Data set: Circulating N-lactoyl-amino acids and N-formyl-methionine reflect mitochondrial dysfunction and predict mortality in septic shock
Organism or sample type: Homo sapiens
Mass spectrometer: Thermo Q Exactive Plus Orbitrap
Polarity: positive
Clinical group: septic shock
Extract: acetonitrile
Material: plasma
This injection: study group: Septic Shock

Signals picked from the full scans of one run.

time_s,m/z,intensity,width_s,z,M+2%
462,262.907,2.4e5,39,-,-
462,180.904,1.9e5,41,-,-
462,132.077,5.2e4,5,-,-
463,168.946,1.1e5,55,-,-
463,284.889,9.4e4,40,-,-
463,119.082,4.1e4,60,-,-
464,160.902,4.2e4,49,-,-
466,313.120,9.9e4,10,2,-
466,278.881,5.7e4,37,-,-
466,361.020,5.4e4,46,-,-
467,279.686,5.9e4,22,2,-
467,340.884,5.3e4,31,-,-
468,164.930,7.1e5,45,-,-
468,188.140,3.9e5,9,1,-
470,142.948,1.0e6,44,-,-
470,174.124,2.3e5,14,-,-
470,220.926,2.1e5,32,-,-
470,158.922,1.1e5,41,-,-
470,242.907,7.8e4,39,-,-
470,457.022,5.9e4,62,-,-
470,382.866,4.3e4,27,-,-
471,214.032,6.9e4,65,-,-
471,300.892,6.7e4,31,-,-
474,221.150,9.6e4,8,-,-
474,78.956,4.6e4,73,-,-
476,204.135,5.3e4,8,-,-
477,75.055,5.3e5,69,-,-
477,74.097,3.6e5,63,1,-
477,190.132,7.9e4,11,-,-
479,158.092,7.2e5,5,-,-
479,70.065,4.8e5,4,-,-
479,297.020,1.0e5,13,-,-
479,144.113,9.5e4,9,-,-
480,217.053,8.9e4,7,-,-
480,520.121,5.9e4,10,-,-
480,151.601,4.5e4,6,-,-
481,219.083,7.6e5,12,1,-
481,155.079,4.5e5,9,-,-
481,177.061,3.8e5,34,-,-
481,295.078,2.7e5,16,-,-
481,85.076,2.7e5,5,-,-
481,157.108,2.2e5,5,-,-
481,513.152,9.1e4,13,-,-
481,373.155,8.7e4,7,-,-
481,193.035,6.8e4,27,-,-
481,133.092,6.2e4,7,-,-
481,471.131,5.7e4,7,-,-
481,389.128,5.5e4,8,-,-
481,542.103,5.4e4,7,-,-
481,241.065,5.3e4,6,-,-
481,331.133,5.0e4,11,-,-
482,205.155,1.2e6,12,1,-
482,112.087,6.0e5,8,-,-
482,88.076,5.2e5,11,1,-
482,175.199,2.3e5,7,-,-
482,175.104,2.2e5,10,-,-
482,116.090,1.9e5,9,-,-
482,179.090,1.9e5,13,-,-
482,148.108,1.8e5,6,-,-
482,351.172,1.7e5,8,-,-
482,146.093,1.5e5,8,-,-
482,173.103,1.1e5,13,-,-
482,415.176,8.6e4,6,-,-
482,128.095,4.7e4,7,-,-
483,70.065,1.2e6,6,-,-
483,75.055,5.7e5,10,-,-
483,175.106,5.4e5,11,-,-
483,145.108,5.3e5,10,-,-
483,175.144,3.4e5,12,-,-
483,393.194,2.9e5,10,-,-
483,175.092,2.9e5,14,-,-
483,129.113,2.0e5,8,-,-
483,523.342,1.5e5,7,-,-
483,545.324,1.4e5,7,-,-
483,73.063,1.2e5,8,-,-
483,387.186,1.1e5,8,-,-
483,469.190,1.0e5,8,-,-
483,665.282,9.9e4,6,-,-
483,174.088,9.6e4,11,-,-
483,131.094,9.1e4,14,-,-
483,567.306,7.4e4,6,-,-
483,253.096,7.1e4,18,-,-
483,511.173,7.0e4,16,-,-
483,125.082,6.5e4,13,-,-
483,116.082,5.2e4,19,-,-
483,103.087,4.3e4,29,-,-
483,643.300,4.2e4,5,-,-
485,371.212,1.2e6,10,1,-
485,235.057,2.0e5,12,-,-
485,491.171,1.5e5,11,-,-
485,87.079,1.2e5,11,-,-
485,333.034,7.5e4,13,-,-
485,409.168,6.8e4,10,-,-
485,142.061,4.5e4,90,-,-
486,213.075,4.9e5,14,-,-
486,72.081,1.3e5,131,-,-
486,489.192,9.3e4,13,-,-
486,307.209,6.4e4,11,-,-
486,132.077,6.0e4,32,-,-
486,143.093,4.6e4,13,-,-
487,246.181,1.3e6,7,1,-
487,131.090,7.0e5,4,-,-
487,157.108,2.9e5,11,-,-
487,252.134,1.1e5,7,-,-
487,387.170,8.0e4,12,-,-
487,128.082,6.7e4,17,-,-
487,415.036,6.1e4,17,-,-
487,147.172,5.9e4,6,-,-
487,346.131,4.5e4,25,-,-
487,265.187,4.1e4,25,-,-
488,70.065,1.2e6,7,1,-
488,365.188,2.6e5,11,-,-
488,73.076,9.4e4,327,-,-
488,343.206,9.1e4,8,-,-
488,117.068,8.7e4,23,-,-
488,173.864,8.3e4,7,-,-
488,241.571,8.3e4,13,-,-
488,130.104,5.8e4,8,-,-
488,87.046,4.5e4,31,-,-
488,116.113,4.3e4,17,-,-
488,507.127,4.1e4,16,-,-
489,99.092,7.0e5,6,1,-
489,175.094,3.9e5,10,-,-
489,175.040,3.5e5,13,-,-
489,175.147,3.1e5,16,-,-
489,175.134,2.3e5,19,-,-
489,74.023,2.1e5,18,-,-
489,199.180,8.4e4,17,-,-
489,119.086,7.9e4,17,-,-
489,138.053,5.2e4,19,-,-
489,173.075,5.0e4,28,-,-
489,140.082,4.5e4,18,-,-
489,123.594,4.5e4,8,-,-
491,129.102,1.1e6,7,1,-
491,191.139,4.7e5,12,-,-
491,98.096,3.7e5,6,-,-
491,183.110,3.1e5,10,-,-
491,359.164,3.0e5,14,1,-
491,114.103,1.7e5,19,-,-
491,337.182,1.6e5,12,-,-
491,345.149,1.5e5,21,-,-
491,134.094,1.5e5,30,-,-
491,98.060,1.3e5,30,-,-
491,113.107,1.3e5,11,-,-
491,101.107,1.3e5,17,-,-
491,327.009,1.2e5,18,-,-
491,131.129,1.2e5,16,-,-
491,112.076,1.1e5,12,-,-
491,119.090,1.0e5,464,-,-
491,323.166,8.3e4,13,-,-
491,321.224,8.2e4,10,-,-
491,82.065,7.6e4,13,-,-
491,477.150,7.4e4,11,-,-
491,375.138,7.4e4,11,-,-
491,131.083,7.1e4,14,-,-
491,146.081,6.6e4,465,-,-
491,439.203,6.6e4,17,-,-
491,154.061,6.2e4,112,-,-
491,351.197,5.1e4,7,-,-
491,305.028,4.4e4,16,-,-
492,128.071,9.4e5,11,1,-
492,122.081,5.8e5,16,-,-
492,88.076,5.5e5,10,-,-
492,80.050,3.8e5,14,-,-
492,100.076,3.6e5,19,-,-
492,118.123,3.2e5,12,1,-
492,112.087,3.2e5,8,-,-
492,207.051,2.7e5,16,-,-
492,114.055,2.4e5,29,-,-
492,97.076,2.0e5,34,-,-
492,85.065,1.9e5,8,-,-
492,117.102,1.5e5,11,-,-
492,527.252,1.1e5,11,-,-
492,638.220,1.0e5,14,-,-
492,190.157,1.0e5,8,-,-
492,176.389,9.0e4,17,-,-
492,142.086,6.6e4,10,-,-
492,303.069,5.7e4,8,-,-
492,361.122,5.5e4,14,-,-
492,513.236,5.4e4,12,-,-
492,353.036,4.5e4,27,-,-
492,281.087,4.2e4,7,-,-
493,147.107,3.1e5,8,-,-
493,315.200,8.0e4,13,-,-
493,485.145,7.6e4,19,-,-
493,116.084,4.7e4,28,-,-
493,443.125,4.4e4,19,-,-
494,289.053,3.0e5,22,-,-
494,175.198,2.9e5,11,-,-
494,116.073,2.8e5,14,-,-
494,185.069,2.8e5,17,-,-
494,293.218,2.4e5,12,-,-
494,114.066,2.3e5,17,-,-
494,311.035,2.3e5,19,-,-
494,157.108,2.0e5,7,-,-
494,170.098,1.7e5,17,-,-
494,279.203,1.7e5,17,-,-
494,149.120,8.3e4,13,-,-
494,98.071,8.1e4,319,-,-
494,239.106,6.9e4,20,-,-
494,457.141,5.5e4,12,-,-
495,260.197,3.8e5,8,1,-
495,357.249,1.6e5,11,-,-
495,492.114,1.0e5,40,-,-
495,173.862,9.1e4,7,-,-
495,479.123,8.9e4,14,-,-
495,267.072,6.0e4,13,-,-
497,75.055,5.2e5,10,-,-
497,179.128,1.8e5,12,2,-
497,430.994,4.8e4,12,-,-
498,118.123,2.9e5,5,-,-
498,387.030,7.4e4,23,-,-
498,111.092,5.9e4,32,-,-
499,155.079,5.4e5,30,-,-
499,114.092,5.2e5,134,-,-
499,144.102,3.6e5,17,-,-
499,275.038,1.2e5,35,-,-
499,231.069,8.6e4,23,-,-
499,367.031,5.7e4,20,-,-
500,116.075,1.2e5,33,-,-
500,171.053,1.2e5,22,-,-
500,143.118,9.3e4,14,-,-
500,409.012,5.3e4,17,-,-
502,126.091,1.1e5,11,-,-
502,133.093,9.9e4,29,-,-
502,175.195,5.1e4,12,-,-
503,102.091,9.4e5,15,-,-
503,128.071,3.8e5,18,-,-
503,116.066,9.2e4,6,-,-
504,88.076,5.6e5,9,-,-
504,337.062,1.9e5,41,-,-
504,514.097,1.0e5,40,-,-
504,163.108,8.9e4,34,-,-
504,536.078,7.3e4,23,-,-
504,273.080,6.8e4,21,-,-
504,185.129,4.8e4,10,-,-
504,345.049,4.3e4,14,-,-
505,236.998,8.6e4,256,-,-
505,217.054,5.0e4,21,-,-
509,88.076,4.9e5,6,-,-
510,359.044,5.0e4,59,-,-
511,116.067,7.4e4,29,-,-
514,130.123,9.7e4,11,-,-
514,197.126,6.0e4,11,-,-
515,144.982,2.2e5,246,-,-
515,176.141,1.1e5,11,-,-
517,114.066,2.2e5,174,-,-
519,128.954,6.0e5,21,-,-
528,133.093,4.6e4,23,-,-
529,128.954,5.8e5,26,-,-
529,298.188,3.4e5,14,1,-
529,157.080,1.3e5,121,-,-
529,186.912,7.2e4,212,-,-
529,500.081,4.6e4,39,-,-
534,487.950,1.6e5,74,-,-
535,130.050,9.0e5,117,-,-
535,465.968,2.3e5,73,1,-
535,344.014,1.9e5,56,-,-
535,353.027,4.9e4,215,-,-
535,478.099,4.5e4,48,-,-
535,176.103,4.2e4,79,-,-
535,87.046,4.2e4,15,-,-
541,159.149,1.9e5,29,1,-
541,302.020,1.1e5,71,-,-
542,194.103,5.1e4,257,-,-
542,315.095,5.0e4,51,-,-
543,189.087,1.3e5,84,-,-
543,471.977,5.0e4,66,-,-
544,88.076,5.4e5,42,-,-
544,389.973,3.8e5,74,-,-
544,177.087,3.6e5,273,-,-
544,89.035,1.3e5,404,-,-
544,383.965,1.1e5,68,-,-
544,368.994,9.0e4,65,-,-
544,315.099,6.9e4,69,-,-
544,175.113,6.7e4,33,-,-
546,236.096,5.8e4,74,-,-
552,712.993,6.3e4,44,-,-
552,159.077,5.1e4,140,-,-
552,565.927,4.2e4,78,-,-
553,367.991,7.8e5,69,-,-
553,235.093,6.5e5,79,-,-
553,331.054,2.7e5,69,-,-
553,443.986,1.8e5,60,-,-
553,324.002,7.2e4,59,-,-
553,509.933,7.1e4,78,-,-
553,363.036,6.7e4,51,-,-
553,148.061,6.5e4,123,-,-
553,734.976,5.6e4,42,1,-
553,365.996,5.3e4,59,-,-
553,445.969,4.2e4,58,-,-
554,390.976,4.6e4,47,-,-
556,405.947,9.5e4,76,-,-
557,160.061,5.8e4,182,-,-
561,128.954,5.4e5,15,-,-
561,315.065,5.7e4,64,-,-
562,317.085,1.8e5,68,-,-
570,128.954,5.8e5,21,-,-
588,154.061,4.2e4,282,-,-
593,142.948,8.2e5,116,-,-
593,128.954,6.9e5,18,-,-
593,104.071,3.9e5,408,-,-
629,128.954,7.2e5,129,-,-
629,114.091,4.5e5,77,-,-
629,104.992,1.1e5,269,-,-
629,78.956,4.3e4,245,-,-
631,180.904,1.1e5,226,-,-
631,242.907,8.2e4,194,-,-
636,144.928,2.1e5,218,-,-
636,168.946,4.9e4,175,-,-
636,361.020,4.6e4,133,-,-
641,339.038,8.8e4,187,-,-
646,257.074,4.5e4,254,-,-
649,147.113,1.0e6,72,-,-
663,164.930,3.9e5,234,-,-
665,142.948,8.4e5,111,-,-
665,300.892,1.1e5,195,-,-
665,236.899,6.0e4,200,-,-
667,220.925,3.4e5,232,-,-
667,262.907,1.4e5,205,-,-
667,340.884,6.8e4,167,-,-
676,298.903,5.8e4,267,-,-
680,240.990,5.2e4,172,-,-
683,114.066,1.6e5,9,-,-
696,147.113,5.3e5,126,-,-
705,114.066,1.8e5,18,-,-
723,114.066,1.6e5,26,-,-
733,118.086,1.3e6,7,-,-
733,175.119,9.0e5,38,-,-
733,142.948,5.8e5,7,-,-
741,142.948,5.7e5,20,-,-
742,188.176,1.3e5,58,1,-
763,215.016,3.1e5,164,-,-
763,114.066,1.5e5,34,-,-
763,214.032,1.3e5,171,-,-
772,175.119,5.9e5,96,-,-
773,72.081,1.6e5,87,-,-
775,89.107,9.5e4,72,-,-
783,168.096,9.0e4,507,-,-
785,135.081,2.1e5,167,-,-
785,288.196,4.8e4,132,1,-
787,214.090,2.8e5,116,-,-
789,203.053,7.1e4,103,-,-
800,198.944,2.5e5,122,-,-
801,103.050,4.4e4,363,-,-
802,210.061,5.2e4,87,-,-
804,106.068,6.8e4,185,-,-
805,126.055,1.1e5,206,-,-
805,276.921,7.2e4,199,-,-
805,254.939,4.4e4,171,-,-
806,176.962,2.4e5,125,-,-
806,144.066,7.3e4,363,-,-
812,137.133,4.2e4,109,-,-
813,84.044,4.2e5,369,1,-
813,180.087,1.0e5,186,-,-
814,224.965,1.0e5,72,-,-
814,118.050,7.0e4,121,-,-
814,122.060,4.5e4,124,-,-
817,188.092,4.9e4,397,-,-
818,85.028,4.5e4,117,-,-
821,124.039,6.4e4,318,-,-
821,230.990,4.2e4,43,-,-
826,88.039,4.7e4,126,-,-
826,186.107,4.2e4,171,-,-
827,262.077,4.5e4,59,-,-
833,102.055,2.5e5,347,-,-
834,254.975,3.1e5,83,-,-
834,274.932,1.2e5,71,-,-
834,100.039,8.3e4,380,-,-
834,501.199,5.7e4,126,1,-
834,108.044,4.8e4,195,-,-
834,190.107,4.3e4,177,-,-
838,346.020,9.1e4,272,-,-
838,290.906,7.5e4,74,-,-
838,175.985,6.3e4,63,-,-
839,161.024,4.0e5,68,-,-
839,119.086,1.9e5,164,-,-
839,88.058,1.2e5,113,-,-
839,209.990,1.0e5,74,-,-
839,157.975,7.4e4,108,-,-
839,96.995,5.4e4,72,-,-
842,210.988,7.9e4,71,-,-
842,132.075,5.0e4,133,-,-
842,286.968,4.3e4,97,-,-
843,208.991,1.0e6,74,-,-
843,168.998,9.1e4,65,-,-
843,316.979,5.5e4,80,-,-
843,256.973,4.2e4,64,-,-
847,318.939,1.6e5,49,1,-
847,295.191,1.3e5,7,-,-
847,174.973,1.0e5,63,-,-
847,240.998,9.2e4,58,-,-
847,317.172,6.5e4,9,-,-
847,340.248,5.1e4,5,-,-
849,191.074,2.6e5,54,1,-
849,313.983,1.4e5,39,1,-
849,199.009,1.4e5,66,-,-
849,240.000,1.2e5,60,1,-
849,167.037,9.2e4,21,-,-
849,113.060,4.3e4,88,-,-
